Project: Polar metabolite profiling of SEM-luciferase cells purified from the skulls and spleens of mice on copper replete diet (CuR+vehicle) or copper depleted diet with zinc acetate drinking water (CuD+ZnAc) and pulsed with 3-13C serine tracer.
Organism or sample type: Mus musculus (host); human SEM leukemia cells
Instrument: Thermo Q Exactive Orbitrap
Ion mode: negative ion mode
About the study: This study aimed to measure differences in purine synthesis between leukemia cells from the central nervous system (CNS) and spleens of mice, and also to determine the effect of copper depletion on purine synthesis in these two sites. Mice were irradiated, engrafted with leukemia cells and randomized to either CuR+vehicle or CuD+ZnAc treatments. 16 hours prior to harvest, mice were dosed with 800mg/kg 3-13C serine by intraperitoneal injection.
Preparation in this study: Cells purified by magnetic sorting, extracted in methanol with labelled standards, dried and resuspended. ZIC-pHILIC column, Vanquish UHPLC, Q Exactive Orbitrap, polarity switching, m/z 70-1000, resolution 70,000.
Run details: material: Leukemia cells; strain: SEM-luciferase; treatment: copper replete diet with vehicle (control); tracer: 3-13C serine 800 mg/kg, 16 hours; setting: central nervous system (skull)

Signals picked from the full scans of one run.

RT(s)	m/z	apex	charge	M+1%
852	153.997	1.3e7	-	-
857	153.997	1.2e7	-	-
861	173.105	4.2e6	-	-
866	175.025	2.1e7	-	-
866	153.997	1.3e7	-	-
882	153.997	1.3e7	-	-
882	135.030	4.5e6	-	-
887	175.025	1.8e7	-	-
896	175.025	1.8e7	-	-
901	175.025	1.8e7	-	-
914	213.982	8.4e6	1	8
918	94.981	9.3e6	1	1
918	412.956	4.1e6	1	18
919	153.997	1.4e7	-	-
921	410.961	5.3e7	1	16
929	135.030	4.1e6	-	-
935	135.030	4.2e6	-	-
940	175.025	2.4e7	-	-
942	153.997	1.0e7	-	-
942	135.030	4.3e6	-	-
965	153.997	1.1e7	-	-
968	363.978	4.7e6	1	14
971	175.025	2.1e7	-	-
971	94.981	9.4e6	-	-
981	153.997	1.0e7	-	-
981	135.030	4.3e6	-	-
987	175.025	1.9e7	-	-
987	135.030	3.8e6	-	-
995	153.997	9.8e6	-	-
995	128.036	7.2e6	-	-
995	135.030	4.1e6	-	-
1004	135.030	4.0e6	-	-
1012	94.981	8.7e6	-	-
1019	94.981	8.7e6	-	-
1024	135.030	4.2e6	-	-
1046	94.981	6.3e6	-	-
